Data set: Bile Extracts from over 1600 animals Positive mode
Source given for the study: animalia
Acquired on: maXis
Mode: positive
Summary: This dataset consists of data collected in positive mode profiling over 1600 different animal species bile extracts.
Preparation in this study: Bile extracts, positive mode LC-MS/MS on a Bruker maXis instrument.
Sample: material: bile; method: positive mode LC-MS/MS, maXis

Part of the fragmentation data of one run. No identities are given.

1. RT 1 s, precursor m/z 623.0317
269.9307, 4
287.9482, 5
289.9412, 9
290.9281, 5
291.9392, 5
331.9535, 13
333.9489, 4
351.9586, 9
353.9532, 6
393.9666, 18
395.9614, 4
413.9748, 13
415.9720, 14
455.9851, 22
457.9828, 6
475.9898, 20
477.9885, 39
478.9882, 5
540.0046, 100
541.0100, 13
558.0167, 31
623.0298, 93

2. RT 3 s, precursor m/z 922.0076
221.0860, 5
301.1382, 12
345.8008, 6
587.3859, 5
622.0400, 6
922.0200, 100

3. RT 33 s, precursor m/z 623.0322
125.9917, 7
289.9426, 9
290.9258, 5
292.9174, 5
329.9600, 6
331.9526, 13
333.9503, 5
351.9613, 9
353.9597, 6
393.9709, 21
411.9712, 5
413.9782, 16
415.9707, 13
455.9849, 18
457.9738, 6
475.9944, 22
477.9918, 43
478.9820, 5
540.0079, 100
541.0115, 14
558.0151, 35
623.0316, 86

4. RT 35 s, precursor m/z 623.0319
204.9726, 5
269.9378, 8
274.9305, 5
287.9445, 6
289.9419, 9
329.9591, 7
331.9552, 13
351.9607, 14
391.9772, 5
393.9704, 24
395.9669, 5
413.9760, 22
415.9749, 15
416.9569, 6
455.9861, 24
457.9780, 7
475.9962, 29
477.9916, 45
540.0042, 100
541.0117, 19
558.0189, 36
623.0324, 98

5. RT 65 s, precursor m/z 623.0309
269.9331, 6
287.9498, 6
289.9389, 8
290.9295, 5
309.9478, 5
331.9531, 13
349.9667, 5
351.9615, 9
353.9534, 9
373.9634, 6
393.9703, 26
413.9758, 15
415.9712, 16
455.9882, 22
457.9869, 7
475.9928, 25
477.9877, 41
540.0071, 100
541.0085, 14
558.0182, 35
559.0246, 5
623.0318, 97

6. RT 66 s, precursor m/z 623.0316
269.9376, 5
289.9392, 7
290.9279, 4
329.9565, 4
331.9533, 9
333.9478, 6
351.9594, 9
353.9601, 5
373.9625, 4
393.9699, 22
413.9768, 13
415.9724, 14
455.9884, 24
457.9790, 6
475.9908, 23
477.9887, 33
478.9891, 6
540.0057, 100
541.0071, 11
558.0186, 31
559.0160, 4
623.0302, 86

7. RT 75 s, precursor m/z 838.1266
115.0502, 2
144.0808, 25
145.0828, 7
146.0614, 2
217.0981, 25
218.0965, 8
291.9485, 2
540.0168, 5
621.9162, 6
622.0311, 100
623.0159, 11
623.0415, 14

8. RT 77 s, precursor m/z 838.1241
144.0813, 39
145.0828, 5
146.0841, 2
156.0807, 2
171.0898, 5
185.1168, 2
217.0972, 39
217.9493, 2
219.0513, 2
250.0455, 2
261.0648, 3
477.9860, 3
539.9858, 3
558.0281, 2
621.8477, 2
621.9229, 6
622.0255, 100
622.9336, 2
623.0331, 13
624.0305, 3

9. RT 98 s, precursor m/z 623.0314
289.9401, 10
291.9380, 5
309.9513, 6
311.9457, 5
329.9526, 5
331.9532, 11
351.9580, 10
353.9538, 5
373.9634, 5
393.9678, 21
395.9667, 5
413.9762, 13
415.9715, 14
455.9858, 20
457.9807, 6
475.9944, 24
477.9890, 45
478.9895, 5
540.0056, 100
541.0079, 12
558.0181, 33
623.0322, 83

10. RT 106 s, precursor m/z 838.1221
144.0544, 7
144.0795, 31
145.0824, 7
217.0960, 29
218.1025, 9
333.9488, 2
539.9916, 3
558.0238, 2
572.5120, 3
621.8437, 3
621.8694, 3
621.9210, 6
622.0295, 100
622.9901, 9
623.0335, 10
624.0445, 3
773.9225, 3

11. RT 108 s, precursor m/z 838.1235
144.0787, 35
145.0892, 3
184.9762, 3
202.9790, 2
217.0968, 52
218.0931, 3
539.9888, 4
621.8600, 5
622.0323, 100
623.0331, 17
677.9897, 2

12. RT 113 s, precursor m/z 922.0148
225.1627, 5
301.1364, 10
580.0032, 5
627.4921, 5
922.0151, 100

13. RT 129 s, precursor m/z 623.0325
125.9915, 5
269.9381, 6
289.9471, 8
291.9416, 6
311.9471, 5
331.9514, 10
349.9668, 5
351.9629, 10
353.9523, 5
393.9712, 22
411.9869, 5
413.9767, 15
415.9738, 14
455.9848, 23
457.9844, 5
475.9940, 22
477.9889, 38
540.0053, 100
541.0095, 10
558.0189, 31
559.0146, 5
623.0320, 91

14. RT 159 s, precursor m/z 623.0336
269.9357, 5
289.9437, 7
290.9242, 4
331.9536, 15
333.9488, 4
351.9596, 8
352.9508, 4
353.9510, 6
373.9587, 4
393.9707, 20
395.9693, 6
413.9747, 15
415.9693, 14
455.9863, 22
475.9981, 23
477.9878, 36
478.9852, 8
540.0045, 100
541.0083, 13
558.0190, 32
559.0135, 4
623.0320, 95

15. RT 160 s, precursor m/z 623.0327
269.9356, 4
287.9468, 5
289.9472, 7
291.9407, 5
329.9547, 4
331.9541, 11
333.9480, 4
351.9569, 9
353.9527, 5
373.9652, 4
393.9718, 23
413.9784, 16
415.9749, 15
455.9864, 20
457.9864, 9
475.9947, 21
477.9870, 40
478.9811, 6
540.0059, 100
541.0103, 11
558.0136, 26
623.0305, 92

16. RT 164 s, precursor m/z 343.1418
122.0821, 6
124.0406, 19
141.0669, 6
156.9783, 7
163.0690, 6
175.0410, 6
175.0858, 58
176.0894, 9
183.0632, 100
183.1137, 7
193.0026, 9
194.1436, 6
202.1094, 11
204.0767, 7
218.0087, 6
233.0330, 8
254.0756, 7
267.1152, 8
327.0463, 9
327.0763, 9
329.0795, 6
341.1407, 19

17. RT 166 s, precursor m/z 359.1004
99.0584, 5
138.9730, 9
156.9788, 16
163.0424, 5
165.0047, 6
174.9885, 24
193.0026, 100
199.1500, 7
201.0685, 5
201.1106, 6
201.1300, 4
211.0157, 24
216.0158, 10
217.0339, 12
227.0073, 5
234.9693, 5
235.0451, 47
253.0659, 6
258.0997, 4
339.1415, 5
347.0988, 5
357.1476, 4

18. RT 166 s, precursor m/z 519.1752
174.9917, 14
192.9549, 3
193.0016, 52
195.0104, 4
211.0139, 16
217.0403, 17
234.9920, 7
235.0460, 100
236.0521, 5
237.0554, 4
253.0589, 11
254.0703, 3
275.0144, 13
293.0148, 9
294.0227, 3
317.0531, 28
318.0476, 5
335.0539, 15
359.1007, 20
360.1041, 3
377.1098, 16
400.1264, 4

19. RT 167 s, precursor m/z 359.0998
131.1198, 4
138.9718, 6
146.9920, 5
156.0772, 4
156.9777, 20
165.0100, 11
174.0914, 5
174.9903, 31
193.0007, 100
194.0010, 7
199.0143, 9
211.0131, 45
212.0199, 8
216.0222, 11
217.0363, 12
235.0155, 8
235.0477, 48
253.0458, 18
258.0590, 4
274.9991, 8
293.0188, 5
344.1670, 4

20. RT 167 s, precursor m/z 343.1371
119.0398, 3
124.0401, 4
125.0401, 3
144.0877, 3
169.0661, 3
174.0578, 3
174.9897, 4
175.0856, 18
176.0863, 3
182.9842, 3
183.0621, 100
184.0385, 2
184.0662, 15
192.9971, 4
204.0968, 5
235.0412, 3
243.0865, 3
251.0521, 4
277.0390, 3
281.0980, 3
327.0776, 5
328.0864, 3

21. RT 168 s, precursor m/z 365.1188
162.9948, 46
174.9831, 7
181.0087, 52
190.0876, 7
194.0473, 7
196.9995, 22
199.0246, 11
205.0419, 100
206.0493, 14
207.0983, 13
207.1508, 10
215.0103, 10
231.1126, 7
235.0227, 31
243.0777, 9
262.9871, 9
263.0168, 20
269.0863, 9
287.1024, 12
301.1240, 8
302.1138, 7
347.1225, 7

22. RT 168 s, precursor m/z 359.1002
146.9953, 3
156.9812, 15
165.0036, 9
167.1148, 3
174.9632, 4
174.9906, 18
175.9911, 3
186.0903, 3
193.0017, 100
195.0055, 3
197.9980, 3
199.0268, 5
211.0121, 27
212.0146, 3
216.0207, 5
217.0372, 5
228.1183, 4
235.0492, 36
236.0496, 4
253.0655, 4
275.0087, 4
348.9640, 4

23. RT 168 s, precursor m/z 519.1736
156.9796, 10
174.9892, 13
193.0005, 59
194.0117, 3
199.0283, 7
211.0131, 13
217.0351, 12
235.0477, 100
236.0467, 8
237.0471, 2
253.0580, 17
258.0660, 6
275.0038, 9
293.0101, 11
294.0157, 3
317.0533, 24
318.0563, 3
335.0632, 12
359.0973, 17
360.1034, 5
377.1111, 11
378.1179, 2

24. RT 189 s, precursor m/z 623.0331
245.9367, 5
269.9395, 4
287.9485, 5
289.9435, 8
291.9416, 5
331.9536, 11
351.9589, 11
353.9530, 5
373.9640, 4
393.9697, 23
413.9767, 16
415.9711, 13
455.9895, 20
457.9845, 8
475.9928, 23
477.9902, 45
478.9915, 6
540.0061, 100
541.0099, 13
558.0164, 31
559.0218, 5
623.0305, 91

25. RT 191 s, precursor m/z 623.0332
269.9325, 5
287.9469, 7
289.9413, 7
291.9391, 4
331.9530, 15
333.9489, 5
351.9611, 10
353.9498, 6
391.9728, 4
393.9700, 22
395.9688, 5
413.9757, 13
415.9716, 12
455.9871, 19
457.9848, 7
475.9952, 22
477.9901, 36
478.9926, 6
540.0064, 100
541.0101, 13
558.0179, 30
623.0339, 79

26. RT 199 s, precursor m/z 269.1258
109.0768, 14
126.0929, 6
150.1046, 7
170.0925, 26
180.1074, 6
180.1389, 5
185.0671, 19
195.1030, 5
197.0945, 5
197.1364, 15
225.0981, 8
226.1133, 7
227.1115, 23
228.1185, 6
241.1275, 46
242.1338, 5
243.1031, 5
251.1123, 13
255.1141, 100
256.1141, 18
258.1110, 5
267.1117, 12

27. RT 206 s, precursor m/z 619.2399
227.1159, 3
241.0964, 5
255.1119, 100
256.1141, 14
257.1281, 4
283.1051, 12
284.1062, 2
301.1159, 60
302.1173, 14
303.1245, 2
331.9511, 4
351.9602, 4
393.9715, 8
413.9708, 6
415.9719, 6
455.9867, 8
457.9855, 3
475.9966, 8
477.9900, 16
540.0069, 40
541.0134, 2
558.0171, 11

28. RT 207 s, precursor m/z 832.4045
239.0901, 2
241.0981, 3
255.0704, 4
255.1117, 45
256.1105, 7
257.1239, 4
283.1039, 6
301.0368, 4
301.1163, 100
302.1188, 18
303.1157, 2

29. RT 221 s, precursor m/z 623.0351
125.9910, 5
289.9425, 6
290.9321, 5
291.9379, 5
331.9541, 12
333.9478, 5
351.9614, 9
353.9540, 5
393.9704, 24
395.9678, 5
413.9761, 16
415.9727, 14
455.9843, 16
457.9832, 7
475.9921, 22
477.9890, 41
478.9875, 5
540.0057, 100
541.0076, 13
558.0163, 34
559.0175, 5
623.0318, 95

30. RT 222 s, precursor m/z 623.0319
269.9355, 5
287.9490, 5
289.9427, 8
290.9254, 4
291.9385, 5
329.9597, 4
331.9540, 13
351.9575, 11
353.9568, 6
393.9714, 26
413.9758, 16
415.9719, 13
455.9860, 20
457.9789, 6
475.9942, 25
477.9901, 37
478.9888, 5
540.0062, 100
541.0065, 11
558.0163, 33
559.0172, 5
623.0323, 93

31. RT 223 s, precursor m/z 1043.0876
337.2534, 3
462.2654, 96
463.2721, 31
464.2623, 9
480.2746, 32
481.2747, 6
482.2840, 3
498.2818, 27
499.2928, 7
500.2829, 2
502.2637, 2
516.2961, 27
517.3021, 9
518.2962, 4
520.2693, 9
521.2758, 2
538.2801, 100
539.2830, 26
540.2783, 8
541.2947, 2
1031.5938, 7
1032.5986, 4

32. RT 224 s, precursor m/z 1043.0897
462.2656, 93
463.2716, 30
464.2682, 9
480.2754, 27
481.2798, 10
484.2485, 3
498.2866, 29
499.2895, 10
500.2831, 2
516.3011, 26
517.2996, 7
518.2991, 2
520.2711, 8
521.2696, 3
522.2595, 2
538.2796, 100
539.2823, 26
540.2770, 12
541.2762, 2
1031.5957, 7
1032.6058, 6

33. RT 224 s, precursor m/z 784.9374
148.0033, 5
161.1311, 3
337.2551, 6
338.2514, 3
462.2661, 100
463.2720, 30
464.2646, 10
480.2774, 21
481.2878, 8
484.2530, 15
485.2483, 7
498.2871, 10
499.2894, 6
502.2569, 16
503.2628, 5
516.2986, 7
520.2678, 26
521.2732, 9
522.2659, 4
538.2806, 73
539.2878, 20
540.2820, 8

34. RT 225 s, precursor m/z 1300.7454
462.2667, 100
463.2682, 30
464.2690, 12
480.2740, 29
481.2109, 4
481.2813, 11
498.2882, 53
499.2897, 13
500.2797, 6
516.2996, 63
517.3023, 18
518.3022, 6
538.1978, 9
538.2808, 91
539.2780, 24
1031.5847, 32
1032.6007, 22
1033.5940, 14
1053.5820, 27
1054.5076, 6
1054.5865, 21
1055.5851, 9

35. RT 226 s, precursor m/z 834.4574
148.0747, 16
166.0847, 41
167.0863, 7
194.0825, 18
273.1584, 30
274.1688, 9
287.1385, 5
289.1564, 4
291.1686, 15
292.1623, 6
297.1271, 9
299.1366, 5
301.1544, 60
302.1530, 8
315.1348, 14
316.1508, 5
317.1520, 9
319.1003, 8
319.1656, 100
320.1697, 21
462.2695, 14
463.2652, 6

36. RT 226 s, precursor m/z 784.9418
126.0196, 3
148.0049, 6
337.2538, 7
462.1595, 3
462.2659, 100
463.2702, 31
464.1954, 3
464.2578, 7
480.2715, 20
481.2570, 4
484.2448, 16
485.2451, 6
498.2801, 11
502.2523, 12
503.2653, 7
516.2644, 4
516.2923, 4
520.2711, 33
521.2697, 8
538.2789, 65
539.2784, 16
540.2859, 7

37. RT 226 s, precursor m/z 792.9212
337.2470, 19
380.1934, 7
462.2620, 100
463.1986, 5
463.2685, 23
464.2389, 6
480.2180, 4
480.2822, 22
481.2892, 8
482.2793, 4
484.2339, 12
498.2789, 8
500.2151, 18
501.2052, 4
502.2151, 4
502.2583, 7
518.2330, 11
520.2732, 14
521.2622, 8
538.2781, 38
539.2429, 4
546.3082, 4

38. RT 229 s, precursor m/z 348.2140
97.0648, 4
131.0814, 4
144.0806, 100
145.0835, 12
153.0145, 4
162.0361, 5
162.0911, 52
163.0882, 8
164.0688, 7
180.0991, 7
185.1375, 5
203.1132, 4
230.0980, 6
254.1960, 6
268.0947, 5
271.0615, 11
330.1434, 5
330.2068, 10
331.1924, 4
331.2117, 5
333.2477, 5
348.2171, 17

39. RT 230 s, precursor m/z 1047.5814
126.0249, 4
337.2506, 5
460.2474, 5
462.2643, 100
463.2724, 36
464.2650, 14
478.2596, 14
479.2596, 5
480.2784, 20
481.2741, 7
484.2474, 4
496.2784, 11
497.2810, 4
498.2850, 10
502.2556, 5
514.2819, 5
516.2950, 5
520.2759, 4
538.2813, 20
539.2841, 7
540.2819, 4
554.2754, 4

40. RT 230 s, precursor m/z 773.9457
126.0209, 3
199.1472, 3
208.0624, 3
319.2427, 2
337.2506, 8
338.2522, 3
382.2014, 4
462.2658, 100
463.2684, 30
464.2669, 9
480.2770, 15
481.2757, 5
498.2839, 5

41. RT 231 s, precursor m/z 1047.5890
126.0209, 3
199.1524, 4
208.0658, 4
337.2485, 7
382.2060, 6
460.2541, 5
462.2645, 100
463.2697, 35
464.2647, 11
478.2572, 8
480.2781, 12
481.2732, 5
484.2441, 9
485.2578, 3
496.2686, 4
498.2832, 7
500.2098, 6
520.2697, 6
538.2841, 25
539.2850, 13
540.2861, 5
961.4747, 4

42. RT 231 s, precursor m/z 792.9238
126.0209, 4
161.1283, 5
199.1514, 10
309.2191, 4
319.2296, 4
337.2514, 16
338.2583, 4
382.1806, 4
382.2052, 8
460.2505, 7
462.2647, 100
463.2690, 30
464.2654, 10
480.2749, 4
484.2384, 4
500.2171, 23
501.2237, 4
502.2599, 6
518.2199, 6
520.2383, 5
538.2839, 26
539.2875, 10

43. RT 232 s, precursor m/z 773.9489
126.0224, 3
199.1479, 3
208.0629, 3
319.2395, 3
337.2530, 10
382.2018, 4
462.2655, 100
463.2684, 31
464.2660, 10
480.2738, 14
481.2800, 4
498.2884, 4

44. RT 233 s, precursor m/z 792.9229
126.0211, 16
185.1384, 8
199.1437, 10
337.2368, 10
382.1958, 14
462.2663, 100
463.2130, 12
463.2713, 39
464.2429, 7
480.2425, 10
480.2756, 10
482.2797, 8
484.2461, 13
500.2104, 25
501.2149, 7
518.2332, 13
519.2231, 11
520.2631, 8
520.2845, 10
538.2818, 40
539.2762, 8
560.2687, 7

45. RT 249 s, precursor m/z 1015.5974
337.2507, 3
462.2661, 13
463.2714, 4
464.2813, 19
465.2839, 6
480.2758, 100
481.2789, 32
482.2794, 10
498.2866, 11
499.2895, 3
516.2978, 4

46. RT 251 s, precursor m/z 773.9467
462.2669, 7
480.2757, 100
481.2796, 29
482.2773, 9
498.2867, 12
499.2908, 4
516.2970, 6

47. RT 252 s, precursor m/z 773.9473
337.2516, 2
462.2651, 7
463.2698, 3
480.2759, 100
481.2800, 30
482.2779, 9
498.2860, 12
499.2915, 4
516.2965, 6

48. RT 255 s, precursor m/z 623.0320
289.9440, 8
291.9374, 4
292.9215, 4
329.9550, 4
331.9528, 12
333.9486, 4
351.9593, 9
393.9695, 21
395.9651, 4
413.9759, 15
415.9717, 15
416.9644, 4
455.9864, 20
457.9837, 6
475.9921, 23
477.9893, 40
478.9807, 5
540.0057, 96
541.0066, 13
558.0172, 30
559.0250, 4
623.0323, 100

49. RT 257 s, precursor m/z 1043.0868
462.2640, 3
480.2748, 100
481.2810, 28
482.2746, 9
498.2858, 34
499.2925, 8
500.2923, 5
516.2962, 33
517.3009, 9
518.3035, 4
520.2600, 6
538.2824, 67
539.2819, 21
540.2816, 7
541.2911, 2
1031.5837, 3
1032.5979, 2

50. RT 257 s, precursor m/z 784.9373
189.1668, 2
201.1631, 3
224.0604, 3
337.2524, 2
399.3259, 2
462.2611, 11
463.2716, 3
480.2757, 100
481.2805, 27
482.2788, 9
483.2800, 3
498.2913, 8
499.2943, 3
502.2605, 10
516.2867, 3
520.2709, 21
521.2797, 5
522.2708, 2
538.1879, 3
538.2804, 47
539.2806, 16
540.2794, 4

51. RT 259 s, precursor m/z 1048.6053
126.0230, 4
215.1689, 4
321.2572, 4
337.2490, 4
399.3062, 5
415.3165, 6
462.2638, 4
463.2643, 4
464.2826, 100
465.2827, 30
466.2762, 10
467.2791, 6
478.2575, 5
480.2289, 6
480.2767, 14
481.2773, 9
482.2344, 5
482.2946, 22
483.3008, 6
500.3112, 5
516.2996, 4
522.2836, 5

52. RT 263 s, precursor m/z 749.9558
339.2677, 4
464.2812, 100
465.2845, 30
466.2823, 9
482.2914, 12
483.2959, 4

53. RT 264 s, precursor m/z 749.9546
201.1631, 2
339.2661, 4
464.2813, 100
465.2842, 30
466.2828, 9
482.2921, 12
483.2945, 4

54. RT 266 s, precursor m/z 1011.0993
464.2818, 100
465.2857, 27
466.2823, 10
480.2744, 16
481.2849, 3
482.2898, 37
483.2962, 13
484.2946, 3
486.2631, 2
498.2868, 5
500.3012, 12
501.3025, 4
502.3126, 2
504.2784, 7
505.2777, 2
516.2935, 3
522.2861, 63
523.2900, 17
524.2883, 6
999.6009, 8
1000.6059, 3

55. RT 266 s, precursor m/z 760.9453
148.0019, 3
201.1647, 3
339.2653, 4
464.2828, 100
465.2825, 29
466.2817, 9
480.2750, 8
481.2786, 2
482.2921, 11
483.2956, 4
486.2653, 19
487.2645, 6
500.3000, 3
504.2744, 22
505.2742, 7
506.2775, 3
522.1729, 2
522.2822, 52
523.2889, 14
524.2766, 4

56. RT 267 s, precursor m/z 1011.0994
464.2819, 100
465.2834, 33
466.2841, 9
480.2770, 12
481.2827, 4
482.2916, 40
483.2943, 11
484.2906, 4
486.2668, 2
498.2865, 5
500.3024, 14
501.3081, 4
504.2739, 7
505.2773, 3
516.3010, 3
522.2861, 72
523.2875, 20
524.2872, 7
981.5983, 2
999.6081, 6
1000.6083, 4

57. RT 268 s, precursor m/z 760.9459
148.0020, 3
201.1642, 4
339.2630, 3
464.2800, 100
465.2859, 29
466.2836, 8
467.2860, 2
480.2732, 5
482.2916, 14
483.2935, 5
486.2627, 22
487.2678, 8
488.2660, 2
500.3069, 3
504.2760, 28
505.2801, 7
522.2832, 50
523.2900, 14
524.2875, 5

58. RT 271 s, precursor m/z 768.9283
126.0198, 4
201.1598, 4
208.0592, 3
215.1816, 4
302.1437, 3
314.1444, 3
339.2668, 3
462.2688, 2
464.1987, 7
464.2814, 100
465.2849, 34
466.2253, 2
466.2873, 9
482.2914, 6
483.2838, 2
486.2655, 7
502.2385, 9
504.2745, 6
505.2813, 2
520.2598, 2
522.2809, 14
523.2869, 4

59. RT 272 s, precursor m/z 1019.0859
462.2652, 3
464.2807, 100
465.2856, 31
466.2809, 11
480.2777, 15
481.2819, 7
482.2927, 34
483.2928, 9
484.2963, 3
486.2670, 4
498.2902, 3
499.2939, 2
500.2984, 13
501.2985, 5
504.2725, 7
522.2861, 50
523.2874, 12
524.2919, 4
965.5103, 5
999.6097, 5
1001.5397, 4
1002.5417, 3

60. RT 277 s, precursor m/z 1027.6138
343.2609, 6
464.2823, 100
465.2832, 30
466.2763, 10
467.2811, 2
482.2924, 48
483.2930, 11
484.2866, 3
500.3038, 18
501.2974, 4
522.2847, 4
523.2897, 3
524.2963, 2
999.5958, 4
1000.6152, 3

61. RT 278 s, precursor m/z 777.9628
126.0208, 2
201.1611, 5
288.1307, 2
339.2667, 3
343.2585, 19
344.2758, 3
464.2801, 100
465.2084, 3
465.2830, 30
466.2768, 11
482.2967, 13
483.2711, 2
483.3116, 3
500.2829, 2
501.2959, 3
504.2752, 3
518.2001, 5
519.2939, 3
520.1878, 2
522.2662, 2
536.2236, 2

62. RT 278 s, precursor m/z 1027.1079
343.2551, 4
464.2808, 100
465.2799, 31
466.2766, 11
482.2927, 39
483.2949, 17
484.2864, 5
485.3019, 3
486.2700, 3
500.2962, 13
501.2639, 3
501.3106, 5
502.3094, 3
504.2657, 4
522.2886, 26
523.2889, 14
524.2809, 11
525.2939, 3
538.2653, 4
999.4872, 3
999.5956, 6
1022.5574, 3

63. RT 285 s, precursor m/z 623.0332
269.9377, 5
289.9438, 7
290.9297, 5
329.9609, 5
331.9549, 13
333.9508, 6
351.9582, 8
393.9690, 22
395.9662, 4
413.9756, 16
415.9725, 13
444.3660, 9
455.9886, 17
457.9823, 6
475.9936, 23
477.9884, 35
478.9868, 5
540.0063, 100
541.0107, 13
558.0167, 34
620.4031, 4
623.0319, 91
